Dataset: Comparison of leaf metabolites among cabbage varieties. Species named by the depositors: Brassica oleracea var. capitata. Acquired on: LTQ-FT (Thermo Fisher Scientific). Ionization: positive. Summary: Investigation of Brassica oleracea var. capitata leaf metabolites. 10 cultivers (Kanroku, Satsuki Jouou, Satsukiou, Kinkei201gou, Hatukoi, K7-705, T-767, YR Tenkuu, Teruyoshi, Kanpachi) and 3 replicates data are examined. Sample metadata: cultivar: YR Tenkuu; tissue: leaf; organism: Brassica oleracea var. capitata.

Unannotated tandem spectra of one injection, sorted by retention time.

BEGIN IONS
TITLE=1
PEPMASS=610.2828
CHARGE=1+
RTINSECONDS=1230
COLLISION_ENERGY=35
195.1054 15
365.2141 11
368.2466 12
397.3010 99
398.3528 26
436.1102 14
448.2076 100
449.2370 23
577.2429 21
578.3563 11
END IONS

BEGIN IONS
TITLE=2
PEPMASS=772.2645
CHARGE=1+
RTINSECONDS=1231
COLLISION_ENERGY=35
368.9362 27
521.8683 56
535.4173 25
579.9868 70
639.7527 86
664.7819 48
728.5432 45
733.9300 29
737.7753 71
754.1740 100
END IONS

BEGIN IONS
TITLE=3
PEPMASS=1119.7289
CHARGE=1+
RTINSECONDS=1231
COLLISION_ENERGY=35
548.2341 32
573.4622 19
817.0002 22
894.7573 24
995.7249 31
1079.1021 100
END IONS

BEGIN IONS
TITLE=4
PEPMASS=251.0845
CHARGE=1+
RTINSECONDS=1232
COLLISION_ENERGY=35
121.1288 18
133.9861 15
175.1766 25
195.2166 30
205.0937 34
209.1793 22
210.1093 47
215.0078 12
232.9986 100
234.9636 96
END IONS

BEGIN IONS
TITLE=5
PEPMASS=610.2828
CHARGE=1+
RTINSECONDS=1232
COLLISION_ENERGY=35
195.0911 14
365.2487 12
368.1859 11
397.2972 100
398.2768 23
436.1653 14
448.2349 95
449.2133 24
577.3036 22
578.3763 9
END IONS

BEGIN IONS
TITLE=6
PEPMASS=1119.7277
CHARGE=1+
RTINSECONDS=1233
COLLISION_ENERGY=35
543.9707 18
737.5056 23
881.5260 54
895.4600 66
909.2810 100
911.2941 20
956.7842 28
1102.3130 30
END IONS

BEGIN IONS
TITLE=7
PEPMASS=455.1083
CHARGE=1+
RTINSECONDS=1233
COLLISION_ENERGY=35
179.1544 9
206.1040 5
221.0356 4
223.0715 4
250.8452 6
292.1412 7
308.3413 5
309.1604 30
326.0612 100
380.1593 17
END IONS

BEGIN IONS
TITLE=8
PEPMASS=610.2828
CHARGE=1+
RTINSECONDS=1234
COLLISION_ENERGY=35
195.0904 14
365.2505 12
368.1541 10
397.2230 99
398.2144 32
436.2136 15
448.1983 100
449.2379 27
577.2576 25
578.3544 11
END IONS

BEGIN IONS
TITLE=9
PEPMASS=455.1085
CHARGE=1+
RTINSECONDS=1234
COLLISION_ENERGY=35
179.0448 9
206.0476 5
221.1184 4
223.0843 4
250.9962 4
292.1200 8
308.1613 5
309.0710 34
326.0107 100
380.1050 17
END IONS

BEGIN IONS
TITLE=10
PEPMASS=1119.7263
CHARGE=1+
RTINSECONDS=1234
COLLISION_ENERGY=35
588.3272 100
599.4204 21
990.8315 45
1004.4731 68
1014.9899 39
1091.1077 26
END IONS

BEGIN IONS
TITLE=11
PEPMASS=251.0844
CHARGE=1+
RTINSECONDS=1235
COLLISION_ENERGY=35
86.1125 22
130.1032 58
175.1530 13
181.1278 7
193.1214 6
195.0205 6
207.1321 7
223.1088 8
233.0914 73
234.9986 100
END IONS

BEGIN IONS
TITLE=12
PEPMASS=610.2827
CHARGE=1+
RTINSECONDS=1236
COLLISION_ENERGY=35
195.1940 15
365.2296 10
368.1629 12
397.2426 92
398.3092 30
436.1935 13
448.1849 100
449.2098 27
577.2933 21
578.2743 11
END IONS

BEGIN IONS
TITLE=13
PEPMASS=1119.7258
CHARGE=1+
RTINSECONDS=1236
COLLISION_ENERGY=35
528.2115 17
601.2471 22
668.0597 8
765.9292 15
988.3611 24
990.4141 15
1021.7731 12
1099.3972 100
1101.3495 18
END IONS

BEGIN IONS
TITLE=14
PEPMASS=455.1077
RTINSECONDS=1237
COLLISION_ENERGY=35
179.1309 8
221.1022 4
250.9924 5
292.1957 7
309.0572 32
326.0321 100
380.0036 14
END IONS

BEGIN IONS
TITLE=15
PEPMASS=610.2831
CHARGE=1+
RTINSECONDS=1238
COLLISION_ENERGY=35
195.0381 16
365.2162 11
368.2302 13
397.2752 96
398.3898 29
436.2153 12
448.2162 100
449.2192 31
577.3135 22
578.3843 13
END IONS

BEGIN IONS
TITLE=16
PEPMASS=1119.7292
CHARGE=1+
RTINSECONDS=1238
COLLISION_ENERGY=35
554.5613 38
678.0829 61
888.7142 8
926.8434 5
957.2137 18
963.8574 9
1086.5322 100
END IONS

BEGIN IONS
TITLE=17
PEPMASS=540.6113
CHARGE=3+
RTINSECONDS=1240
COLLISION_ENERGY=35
219.0972 71
327.2268 52
439.9644 56
482.2684 78
489.3965 71
512.4223 90
523.0200 57
527.9762 61
528.9504 85
571.7994 100
END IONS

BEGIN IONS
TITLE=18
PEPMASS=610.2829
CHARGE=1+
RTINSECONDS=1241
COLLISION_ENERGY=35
195.0993 16
365.2361 10
368.1752 10
397.2526 95
398.2489 28
436.1777 14
448.2804 100
449.2739 27
577.2898 22
578.3897 11
END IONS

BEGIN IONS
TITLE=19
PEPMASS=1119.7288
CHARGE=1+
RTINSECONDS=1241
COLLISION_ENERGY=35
491.3500 26
911.2886 100
941.2728 12
1000.7300 7
1082.7776 11
1093.5490 63
END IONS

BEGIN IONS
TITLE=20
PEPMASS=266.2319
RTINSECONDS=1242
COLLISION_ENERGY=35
166.0600 16
167.1033 9
202.0289 52
203.1384 4
220.9333 4
223.1260 12
238.0468 100
248.0757 27
249.3032 7
250.8483 39
END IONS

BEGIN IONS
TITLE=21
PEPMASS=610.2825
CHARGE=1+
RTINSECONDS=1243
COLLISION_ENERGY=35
195.0620 16
365.2789 12
368.2175 11
397.2799 100
398.2844 30
436.1874 16
448.1926 96
449.2146 34
577.2900 20
578.3510 13
END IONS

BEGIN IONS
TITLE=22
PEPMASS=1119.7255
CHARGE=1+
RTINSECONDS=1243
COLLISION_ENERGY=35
772.3925 34
776.1488 100
919.5393 52
939.6910 10
1033.1367 41
1101.0692 61
END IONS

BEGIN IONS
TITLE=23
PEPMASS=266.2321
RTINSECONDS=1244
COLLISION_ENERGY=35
166.0688 10
167.0766 6
174.0206 11
202.0327 42
238.0078 100
239.0544 6
248.0718 41
249.0275 55
249.8838 10
251.0051 41
END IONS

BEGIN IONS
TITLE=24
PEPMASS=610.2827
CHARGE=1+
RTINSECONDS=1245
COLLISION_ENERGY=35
195.0718 16
365.2472 9
368.2145 9
397.2203 90
398.2510 27
436.1103 14
448.1877 100
449.2078 26
577.2742 22
578.3047 9
END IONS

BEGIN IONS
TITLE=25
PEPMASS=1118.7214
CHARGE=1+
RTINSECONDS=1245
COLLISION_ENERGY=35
667.3694 81
682.5692 23
723.1014 68
860.3625 80
894.2755 23
956.6238 100
999.9886 88
1091.7603 53
END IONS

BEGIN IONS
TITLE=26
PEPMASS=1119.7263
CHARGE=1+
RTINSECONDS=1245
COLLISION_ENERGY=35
602.2720 73
640.3817 76
800.8629 18
823.3665 63
876.2021 56
947.1799 100
989.8051 60
1091.9014 41
END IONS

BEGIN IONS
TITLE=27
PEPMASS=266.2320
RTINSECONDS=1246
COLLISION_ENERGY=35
166.0318 18
167.0381 7
173.9872 20
202.0397 49
224.8660 9
237.9935 100
248.1326 25
249.0394 6
250.0819 13
251.0515 29
END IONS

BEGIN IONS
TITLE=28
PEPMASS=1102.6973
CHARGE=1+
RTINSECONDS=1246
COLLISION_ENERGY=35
485.2574 22
486.2325 17
647.2725 26
648.3583 22
665.2609 100
666.3560 58
1043.4597 13
1044.4026 12
1083.6102 14
1084.5865 36
END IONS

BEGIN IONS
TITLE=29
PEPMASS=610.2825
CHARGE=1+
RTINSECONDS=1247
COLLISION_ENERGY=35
195.1030 13
365.2342 10
368.2257 11
397.2855 100
398.2621 25
436.2050 15
448.1929 99
449.2080 25
577.3010 22
578.2529 11
END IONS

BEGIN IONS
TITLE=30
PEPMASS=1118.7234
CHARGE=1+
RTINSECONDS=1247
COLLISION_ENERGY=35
532.8916 40
667.5034 73
893.0765 12
894.4589 58
1100.5734 100
END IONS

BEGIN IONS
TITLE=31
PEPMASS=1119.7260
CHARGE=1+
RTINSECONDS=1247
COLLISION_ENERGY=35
653.3361 31
661.5811 100
879.7476 15
895.3512 64
956.5137 25
1040.0073 36
1088.4148 43
END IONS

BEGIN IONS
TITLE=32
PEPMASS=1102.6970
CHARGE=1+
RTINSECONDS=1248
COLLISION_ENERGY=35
485.3096 22
486.3653 18
647.3013 24
648.2494 17
665.3367 100
666.3083 69
892.4681 11
1044.5068 19
1083.6455 11
1084.5720 41
END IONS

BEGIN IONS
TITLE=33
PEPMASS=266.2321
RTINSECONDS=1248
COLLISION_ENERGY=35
166.0571 10
167.1563 5
174.0990 6
202.0089 55
238.0336 100
248.0444 6
249.1810 12
250.0636 7
251.0424 36
256.1711 4
END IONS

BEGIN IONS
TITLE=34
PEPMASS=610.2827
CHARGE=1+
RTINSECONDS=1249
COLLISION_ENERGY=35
195.1061 14
365.2346 10
368.1638 12
397.2838 97
398.2876 27
436.2263 14
448.2253 100
449.2805 30
577.3175 23
578.3231 11
END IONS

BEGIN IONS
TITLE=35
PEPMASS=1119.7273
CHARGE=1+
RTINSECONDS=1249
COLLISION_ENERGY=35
585.5208 49
646.8698 20
649.3275 13
782.5922 35
784.9139 100
877.6541 41
1042.6523 13
1101.9045 48
END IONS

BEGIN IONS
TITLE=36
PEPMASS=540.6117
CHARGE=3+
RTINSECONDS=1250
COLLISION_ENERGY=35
274.3154 69
347.6471 62
467.3734 63
491.3969 84
497.4988 58
522.2434 77
523.2042 98
638.6975 69
722.4571 100
736.4610 63
END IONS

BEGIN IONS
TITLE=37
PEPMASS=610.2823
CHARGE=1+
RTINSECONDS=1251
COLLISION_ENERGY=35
195.0778 14
365.1893 10
368.2450 9
397.2195 100
398.2524 26
436.1939 14
448.1735 97
449.2219 25
577.2532 23
578.3679 8
END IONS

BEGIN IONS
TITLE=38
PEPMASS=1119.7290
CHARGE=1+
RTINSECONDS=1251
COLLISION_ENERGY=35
540.5293 26
745.6504 30
810.6725 17
819.0067 100
837.8678 56
898.1031 43
928.9642 79
939.6459 39
978.6128 20
987.8127 31
END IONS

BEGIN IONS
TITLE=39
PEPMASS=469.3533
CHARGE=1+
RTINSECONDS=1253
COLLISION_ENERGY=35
304.2895 35
322.2184 72
370.9738 23
396.0690 25
396.7915 60
427.8116 41
451.0063 100
452.1326 47
458.4570 26
460.4933 24
END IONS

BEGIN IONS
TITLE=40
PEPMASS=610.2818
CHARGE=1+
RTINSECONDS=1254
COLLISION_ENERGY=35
195.0970 18
365.2234 12
368.1472 12
397.2371 100
398.2472 31
436.1473 12
448.1940 97
449.2257 31
577.2609 21
578.4024 11
END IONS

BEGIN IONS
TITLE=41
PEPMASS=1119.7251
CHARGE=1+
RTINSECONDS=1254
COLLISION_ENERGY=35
556.2330 25
649.5810 18
895.6165 19
991.8240 100
1028.2054 12
END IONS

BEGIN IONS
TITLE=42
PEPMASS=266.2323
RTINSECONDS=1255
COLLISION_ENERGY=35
166.0332 9
167.1329 5
174.0024 8
202.0125 52
225.0864 4
237.9536 100
248.1462 12
249.1562 25
251.1010 30
END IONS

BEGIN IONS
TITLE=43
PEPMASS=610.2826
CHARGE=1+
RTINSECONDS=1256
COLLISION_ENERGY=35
195.1524 14
365.2275 11
368.1592 10
397.2180 96
398.2621 30
436.1559 11
448.1993 100
449.2844 29
577.2497 21
578.3629 10
END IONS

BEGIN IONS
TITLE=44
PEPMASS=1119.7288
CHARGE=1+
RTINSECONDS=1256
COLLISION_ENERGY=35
624.2051 31
712.5770 38
771.1398 98
777.4700 68
779.4977 45
829.4526 100
910.1047 36
962.8224 41
1076.2130 71
1080.7393 68
END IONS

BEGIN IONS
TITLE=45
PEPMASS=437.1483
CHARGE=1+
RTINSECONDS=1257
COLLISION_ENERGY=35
308.0911 100
END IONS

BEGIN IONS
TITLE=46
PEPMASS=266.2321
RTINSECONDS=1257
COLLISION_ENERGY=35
166.0292 14
167.0890 8
174.0368 8
202.0669 46
203.1337 5
237.9523 100
238.9973 6
248.3114 10
249.0930 46
251.1185 36
END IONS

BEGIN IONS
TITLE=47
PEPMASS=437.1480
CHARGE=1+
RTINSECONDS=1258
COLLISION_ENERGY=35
308.0831 100
END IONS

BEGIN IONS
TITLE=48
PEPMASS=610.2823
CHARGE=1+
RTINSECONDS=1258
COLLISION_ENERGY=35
195.1024 13
365.2393 13
368.2220 11
397.2279 97
398.2662 33
436.0636 16
448.2044 100
449.2036 30
577.2468 23
578.2867 11
END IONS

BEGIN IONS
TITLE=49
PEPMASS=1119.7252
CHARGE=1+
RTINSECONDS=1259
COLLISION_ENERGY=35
423.2101 32
515.1395 29
722.1243 41
818.6632 100
870.4841 41
957.6333 26
962.6084 30
1006.6255 25
1039.0718 28
1101.8710 14
END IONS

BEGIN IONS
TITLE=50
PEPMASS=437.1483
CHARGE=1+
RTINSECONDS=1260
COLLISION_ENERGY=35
308.1231 100
END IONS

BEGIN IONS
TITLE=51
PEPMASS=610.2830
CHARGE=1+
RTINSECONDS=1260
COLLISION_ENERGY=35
195.0373 15
365.2879 11
368.2119 9
397.2374 100
398.2479 32
436.1512 14
448.1746 89
449.2893 29
577.2812 22
578.3301 12
END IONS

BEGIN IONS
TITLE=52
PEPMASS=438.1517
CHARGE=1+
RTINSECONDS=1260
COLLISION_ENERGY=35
308.1420 75
309.1989 100
END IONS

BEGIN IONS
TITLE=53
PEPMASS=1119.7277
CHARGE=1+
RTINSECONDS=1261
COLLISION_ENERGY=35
365.1032 69
919.0353 34
930.9178 100
1088.4338 17
END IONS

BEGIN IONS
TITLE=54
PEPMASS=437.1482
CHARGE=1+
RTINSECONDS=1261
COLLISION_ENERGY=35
308.1035 100
END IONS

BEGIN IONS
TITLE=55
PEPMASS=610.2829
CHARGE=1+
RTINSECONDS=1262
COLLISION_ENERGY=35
195.0736 15
365.2303 14
368.2161 12
397.2623 100
398.3163 32
436.0311 15
448.2288 95
449.2487 32
577.2660 21
578.3204 10
END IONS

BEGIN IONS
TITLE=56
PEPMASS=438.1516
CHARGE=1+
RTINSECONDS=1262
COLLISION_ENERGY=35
308.0854 81
309.0617 100
END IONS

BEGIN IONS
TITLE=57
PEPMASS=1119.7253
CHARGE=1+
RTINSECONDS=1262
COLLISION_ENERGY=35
471.2541 44
833.2905 54
918.3597 100
939.3407 94
957.2211 64
967.5056 90
1092.0322 37
END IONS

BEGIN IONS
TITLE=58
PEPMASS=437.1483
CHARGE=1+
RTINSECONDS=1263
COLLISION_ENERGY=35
308.0762 100
END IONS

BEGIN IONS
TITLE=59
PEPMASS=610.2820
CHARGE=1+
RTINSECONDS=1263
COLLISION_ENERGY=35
195.0504 16
365.2638 12
368.1589 11
397.2357 95
398.2778 33
436.1682 14
448.2019 100
449.2007 33
577.2255 26
578.2297 12
END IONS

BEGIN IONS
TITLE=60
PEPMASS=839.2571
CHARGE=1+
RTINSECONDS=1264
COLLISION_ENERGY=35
291.1822 4
309.0540 27
351.1900 7
368.9768 100
471.0195 77
694.1407 7
END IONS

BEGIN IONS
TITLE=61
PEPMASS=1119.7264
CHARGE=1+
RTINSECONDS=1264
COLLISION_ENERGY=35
511.1658 52
795.4134 44
895.4847 93
957.4658 100
978.4436 33
END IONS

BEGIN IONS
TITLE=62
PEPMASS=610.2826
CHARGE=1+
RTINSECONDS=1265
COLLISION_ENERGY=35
195.0925 15
365.1962 10
368.2465 12
397.2238 94
398.2443 35
436.2126 15
448.1971 100
449.2153 33
577.3033 23
578.3522 13
END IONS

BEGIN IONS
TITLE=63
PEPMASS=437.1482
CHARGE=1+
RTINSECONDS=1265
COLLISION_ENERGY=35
308.0644 100
END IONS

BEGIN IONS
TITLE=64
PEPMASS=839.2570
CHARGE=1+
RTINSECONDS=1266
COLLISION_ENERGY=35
291.0927 6
309.1004 22
351.1940 9
369.0948 100
471.0787 58
677.0898 4
765.1447 10
END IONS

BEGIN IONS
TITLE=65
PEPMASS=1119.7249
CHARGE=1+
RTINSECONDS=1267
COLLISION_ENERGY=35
841.6732 82
892.8938 100
894.6271 77
910.7109 18
990.4734 40
1061.5511 12
END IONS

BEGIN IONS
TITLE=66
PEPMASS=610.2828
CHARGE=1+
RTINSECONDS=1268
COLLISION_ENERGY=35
195.1106 14
365.2399 13
368.1830 12
397.2604 100
398.2346 26
436.1284 15
448.2106 91
449.2073 31
577.2585 22
578.3032 9
END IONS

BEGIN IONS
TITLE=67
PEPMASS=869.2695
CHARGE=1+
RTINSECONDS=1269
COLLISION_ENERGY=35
321.3098 10
339.1759 87
351.0901 19
369.1591 100
470.2545 5
500.9623 68
531.2158 6
686.8426 5
707.0155 13
852.8928 5
END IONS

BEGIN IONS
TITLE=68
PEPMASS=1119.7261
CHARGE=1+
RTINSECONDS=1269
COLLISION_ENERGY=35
323.1497 7
536.6317 15
665.7567 4
682.5490 18
846.5105 37
859.5724 17
895.2717 17
959.5128 9
1084.6648 100
1104.7610 17
END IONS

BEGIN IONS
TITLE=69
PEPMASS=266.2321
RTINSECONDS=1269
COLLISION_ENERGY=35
165.9549 8
167.0830 5
174.1116 11
202.1229 57
202.9818 7
221.9999 4
238.0256 100
239.1391 5
249.0938 4
251.0310 40
END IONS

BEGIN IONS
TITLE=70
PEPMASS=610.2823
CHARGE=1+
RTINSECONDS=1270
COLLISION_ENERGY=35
195.0977 13
365.1985 12
368.1102 10
397.2891 90
398.2976 36
436.2420 11
448.1909 100
449.3251 29
577.2869 24
578.3661 12
END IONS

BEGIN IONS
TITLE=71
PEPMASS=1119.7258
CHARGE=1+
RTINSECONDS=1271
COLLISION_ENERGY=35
347.4022 100
654.4662 33
769.4119 22
876.9006 29
910.6433 27
940.3586 26
1101.7762 38
END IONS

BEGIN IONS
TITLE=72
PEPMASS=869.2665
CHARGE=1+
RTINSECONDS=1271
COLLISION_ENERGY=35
339.0781 34
351.1247 22
369.1526 100
500.9417 52
584.6585 14
707.0741 30
718.1226 17
850.3668 15
851.4244 17
852.7108 14
END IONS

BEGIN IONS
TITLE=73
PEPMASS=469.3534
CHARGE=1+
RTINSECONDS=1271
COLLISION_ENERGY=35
313.2727 10
387.9598 17
409.1585 10
411.9222 20
418.7455 12
423.0771 49
424.3271 10
427.1659 9
439.1302 9
451.1629 100
END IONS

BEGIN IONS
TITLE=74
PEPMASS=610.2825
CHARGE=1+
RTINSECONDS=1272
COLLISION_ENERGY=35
195.0896 18
365.2330 11
368.1857 10
397.2582 94
398.2288 36
436.1038 15
448.1896 100
449.2971 30
577.2575 21
578.3474 12
END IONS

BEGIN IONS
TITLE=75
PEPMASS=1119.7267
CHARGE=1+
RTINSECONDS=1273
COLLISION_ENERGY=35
607.5565 100
730.2983 66
876.7035 79
912.9482 87
1070.5985 39
END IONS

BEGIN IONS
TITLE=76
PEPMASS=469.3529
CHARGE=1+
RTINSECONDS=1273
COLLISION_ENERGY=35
423.3747 19
432.7523 6
451.2095 100
452.7388 6
460.9586 6
END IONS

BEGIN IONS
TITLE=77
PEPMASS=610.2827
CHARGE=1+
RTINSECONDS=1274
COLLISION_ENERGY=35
195.2119 15
365.2292 13
368.2556 10
397.2939 100
398.2780 29
436.0900 16
448.2410 90
449.2328 26
577.2905 21
578.3868 10
END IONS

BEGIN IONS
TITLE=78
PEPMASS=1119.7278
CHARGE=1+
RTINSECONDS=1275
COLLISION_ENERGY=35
451.2637 15
544.8942 28
722.5396 12
745.6516 17
810.9788 100
895.5052 12
896.5922 26
906.2555 45
958.1801 27
1076.9119 19
END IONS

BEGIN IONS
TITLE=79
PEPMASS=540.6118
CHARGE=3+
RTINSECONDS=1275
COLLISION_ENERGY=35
180.2172 19
279.2376 41
363.0991 36
420.2606 21
429.1848 57
481.0788 37
508.5435 20
522.1218 63
690.4060 24
736.6879 100
END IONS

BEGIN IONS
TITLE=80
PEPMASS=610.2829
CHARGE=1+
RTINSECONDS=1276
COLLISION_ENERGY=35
195.1408 12
365.2302 11
368.0840 12
397.2278 96
398.2267 31
436.1412 12
448.2111 100
449.2319 24
577.2609 23
578.2891 10
END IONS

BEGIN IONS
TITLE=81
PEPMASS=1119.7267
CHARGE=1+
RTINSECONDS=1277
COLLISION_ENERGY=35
776.0751 31
863.5703 37
931.8480 29
957.2759 41
1055.1582 20
1086.9899 82
1101.8228 100
END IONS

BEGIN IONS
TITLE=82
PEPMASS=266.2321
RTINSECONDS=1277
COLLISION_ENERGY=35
146.9339 5
166.0765 9
174.0418 9
178.1102 7
201.9895 37
222.9442 4
238.0419 100
248.2697 6
249.1282 13
251.0268 29
END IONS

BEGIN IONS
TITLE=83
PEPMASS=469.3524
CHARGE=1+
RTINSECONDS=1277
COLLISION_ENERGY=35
177.1293 5
270.0512 5
353.0726 6
451.1151 100
END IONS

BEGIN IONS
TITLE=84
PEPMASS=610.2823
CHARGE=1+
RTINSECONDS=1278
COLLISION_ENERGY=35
195.1731 13
365.2839 12
368.1894 12
397.2595 100
398.2345 26
436.1504 14
448.2429 94
449.2424 24
577.2999 21
578.2993 8
END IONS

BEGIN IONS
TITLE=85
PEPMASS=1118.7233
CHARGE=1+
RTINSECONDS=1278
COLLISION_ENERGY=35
535.0819 17
760.5168 9
762.5251 25
874.1676 100
892.1426 9
894.5867 12
988.0842 44
1014.7899 25
END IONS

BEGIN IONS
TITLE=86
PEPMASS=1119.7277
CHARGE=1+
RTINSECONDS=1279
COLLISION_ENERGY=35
394.3287 45
896.3958 45
917.3724 20
1060.7246 100
1089.0306 100
END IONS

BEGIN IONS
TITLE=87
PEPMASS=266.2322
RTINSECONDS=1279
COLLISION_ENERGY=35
166.0084 10
174.0421 7
178.1270 15
202.1147 63
221.0680 6
238.0185 100
239.0435 6
249.0412 33
250.1169 7
251.0305 37
END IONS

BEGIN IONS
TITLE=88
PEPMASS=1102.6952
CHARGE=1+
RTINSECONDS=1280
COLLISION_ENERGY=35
485.2682 20
486.2876 22
647.3539 27
648.3442 31
665.2610 93
666.2870 100
892.3484 11
1044.3716 23
1083.5857 13
1084.6578 49
END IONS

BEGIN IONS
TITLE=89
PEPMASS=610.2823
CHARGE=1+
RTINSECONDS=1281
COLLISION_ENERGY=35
195.1353 15
365.2301 10
368.1932 10
397.2693 95
398.3175 24
436.1342 14
448.2569 100
449.2881 22
577.2753 21
578.3703 9
END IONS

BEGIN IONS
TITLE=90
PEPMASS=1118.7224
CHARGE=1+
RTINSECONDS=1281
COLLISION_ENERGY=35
759.0562 54
761.0569 40
830.0604 44
1052.6602 22
1100.7180 100
END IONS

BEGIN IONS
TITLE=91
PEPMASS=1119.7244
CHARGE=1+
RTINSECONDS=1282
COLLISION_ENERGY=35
602.4822 100
619.0591 28
810.4390 68
839.3561 62
884.1727 93
887.8987 61
1027.3623 82
1057.3628 42
END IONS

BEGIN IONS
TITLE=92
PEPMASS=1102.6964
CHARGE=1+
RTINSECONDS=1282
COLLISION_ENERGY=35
485.2466 20
486.2633 21
647.2706 35
648.3842 15
665.2466 100
666.2973 44
892.3217 11
1043.4098 15
1083.6150 22
1084.5826 21
END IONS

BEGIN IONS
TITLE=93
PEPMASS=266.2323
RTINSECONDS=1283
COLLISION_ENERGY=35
166.1082 15
167.0977 5
178.1183 18
195.1113 5
202.0479 48
223.0233 4
238.0013 100
248.2438 7
249.1336 36
251.1038 27
END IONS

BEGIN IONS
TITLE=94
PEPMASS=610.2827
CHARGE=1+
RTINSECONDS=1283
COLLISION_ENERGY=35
195.1269 13
365.2407 13
368.2748 11
397.2742 100
398.2543 23
436.1344 12
448.2208 96
449.2106 26
577.3120 21
578.3860 9
END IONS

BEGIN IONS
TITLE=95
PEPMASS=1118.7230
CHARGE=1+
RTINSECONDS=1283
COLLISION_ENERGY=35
506.4807 37
761.0208 39
849.4492 54
894.2764 47
956.6570 45
1051.9534 100
END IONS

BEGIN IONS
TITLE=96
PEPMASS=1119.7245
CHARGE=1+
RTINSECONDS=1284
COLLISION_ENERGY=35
355.3565 41
602.6488 13
759.2206 9
877.3079 35
896.5795 29
946.9553 19
1062.1558 11
1075.4167 100
1101.6145 45
END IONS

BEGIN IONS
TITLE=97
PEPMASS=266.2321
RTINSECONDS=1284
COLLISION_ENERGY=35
166.1301 7
167.1041 9
174.0560 5
178.1513 9
202.0694 45
238.0545 100
249.2176 5
250.2542 15
251.1049 29
END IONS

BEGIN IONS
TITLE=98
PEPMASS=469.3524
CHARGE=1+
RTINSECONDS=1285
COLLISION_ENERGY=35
304.2052 51
339.1858 77
379.2286 24
422.6942 41
425.1324 33
434.2138 28
441.2630 22
451.1344 100
452.4501 27
460.4337 62
END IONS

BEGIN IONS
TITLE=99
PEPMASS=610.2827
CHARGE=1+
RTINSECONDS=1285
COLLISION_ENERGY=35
195.0652 14
365.2224 11
368.2453 12
397.2909 100
398.3670 27
436.1385 13
448.2426 92
449.2244 29
577.2903 20
578.2817 10
END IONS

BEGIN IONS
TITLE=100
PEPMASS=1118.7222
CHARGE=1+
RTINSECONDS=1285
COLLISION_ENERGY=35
567.0283 8
893.7656 10
896.5135 24
924.3204 12
956.4358 35
1037.9236 7
1071.4514 100
1100.6122 33
END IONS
